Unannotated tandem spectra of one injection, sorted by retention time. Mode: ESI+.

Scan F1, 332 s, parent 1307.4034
Top, above 50% of base peak: m/z 583.3237,457.2667
High, 15-50%: m/z 1040.5850,1039.5831,1033.6144,1032.6100,638.3513,585.3243,584.3272,458.2678,340.1593,326.1711,227.1024
Mid, 4-15%: m/z 924.5043

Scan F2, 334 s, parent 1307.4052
Top, above 50% of base peak: m/z 583.3242,457.2654,326.1706
High, 15-50%: m/z 1040.5826,1039.5826,1033.6136,1032.6134,984.5620,638.3504,584.3245,458.2673,227.1019
Mid, 4-15%: m/z 455.2688,340.1615

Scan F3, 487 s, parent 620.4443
Top, above 50% of base peak: m/z 540.0073
High, 15-50%: m/z 620.4418,558.0165,477.9898,475.9920,455.9888,413.9754,393.9687
Mid, 4-15%: m/z 541.0079,478.9870,457.9834,415.9712,331.9490,289.9440

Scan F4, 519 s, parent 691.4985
Top, above 50% of base peak: m/z 691.4955
Mid, 4-15%: m/z 577.5224,576.5002,575.5013

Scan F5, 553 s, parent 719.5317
Top, above 50% of base peak: m/z 719.5279
Mid, 4-15%: m/z 717.4469,577.5184,549.4866
Low, below 4%: m/z 623.5076,601.5186,550.4879,461.2029,308.2927,282.2787,184.0720

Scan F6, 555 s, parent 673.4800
Top, above 50% of base peak: m/z 575.5041
High, 15-50%: m/z 577.5176,576.5063,313.2734
Mid, 4-15%: m/z 671.4701,670.4593,578.5259,573.4850,393.2364,337.2765,239.2348,155.0084,137.1348,95.0847

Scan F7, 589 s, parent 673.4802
Top, above 50% of base peak: m/z 575.5045
High, 15-50%: m/z 578.5247,577.5207,576.5082,239.2383
Mid, 4-15%: m/z 669.9301,574.4900,573.4860,337.2757,313.2734,263.2375,155.0109,109.1019,95.0844

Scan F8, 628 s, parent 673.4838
Top, above 50% of base peak: m/z 577.5204,575.5032
High, 15-50%: m/z 578.5227,576.5089,573.4898,313.2722
Mid, 4-15%: m/z 574.4898,393.2421,263.2332,261.2215,239.2376,155.0104,109.1021,95.0835

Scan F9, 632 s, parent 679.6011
Top, above 50% of base peak: m/z 679.6037
Mid, 4-15%: m/z 579.5270,578.5179,423.3675,287.2308,191.1805,189.1624,177.1599,135.1136,109.1002,95.0845

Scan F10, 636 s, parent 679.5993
Top, above 50% of base peak: m/z 679.6021
High, 15-50%: m/z 578.5264,287.2367
Mid, 4-15%: m/z 473.4030,423.3582,288.2404,233.1924,191.1810,149.0944,137.1301,135.1155,121.0969,109.1019,95.0835

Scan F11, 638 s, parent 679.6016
Top, above 50% of base peak: m/z 679.6027
Mid, 4-15%: m/z 579.5263,578.5241,423.3656,287.2367,233.1901,191.1774,190.8993,189.1619,177.1619,149.0931,139.1131,137.1323,135.1153

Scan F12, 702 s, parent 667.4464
Top, above 50% of base peak: m/z 667.4456
Mid, 4-15%: m/z 651.4323,591.3669,423.2676

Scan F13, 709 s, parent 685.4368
Top, above 50% of base peak: m/z 685.4365
Low, below 4%: m/z 683.4697,553.3340

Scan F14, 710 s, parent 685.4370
Top, above 50% of base peak: m/z 685.4359
Low, below 4%: m/z 497.2703

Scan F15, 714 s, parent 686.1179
Top, above 50% of base peak: m/z 686.1169
Mid, 4-15%: m/z 683.4347,671.7896,671.4474,671.1194,481.8082,481.3085

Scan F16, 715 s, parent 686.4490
Top, above 50% of base peak: m/z 686.4477
Mid, 4-15%: m/z 671.4474,671.1092,481.3021
Low, below 4%: m/z 683.4438,670.7752,655.7809,533.3212,385.2332

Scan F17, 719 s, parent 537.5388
Top, above 50% of base peak: m/z 282.2794
High, 15-50%: m/z 299.3067,283.2812,281.2939
Mid, 4-15%: m/z 537.5367
Low, below 4%: m/z 300.3090

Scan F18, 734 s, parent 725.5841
Top, above 50% of base peak: m/z 725.5839,317.2076
High, 15-50%: m/z 318.2104
Mid, 4-15%: m/z 686.4263,685.4404

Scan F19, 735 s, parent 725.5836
Top, above 50% of base peak: m/z 725.5837,317.2087
Mid, 4-15%: m/z 685.4372,318.2121
Low, below 4%: m/z 686.4317,625.5309

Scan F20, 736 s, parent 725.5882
Top, above 50% of base peak: m/z 725.5834,317.2074
Mid, 4-15%: m/z 685.4401,318.2096
Low, below 4%: m/z 686.4422,319.2156

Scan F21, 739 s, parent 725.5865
Top, above 50% of base peak: m/z 725.5832,317.2083
Mid, 4-15%: m/z 686.4387,685.4338,318.2150

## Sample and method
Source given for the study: food metagenome
Mass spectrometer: maXis
Extract: ethanol
Material: food and beverage
Method: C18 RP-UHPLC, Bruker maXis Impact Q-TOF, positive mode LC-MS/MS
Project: Global Foodomics dataset 3500
Accession: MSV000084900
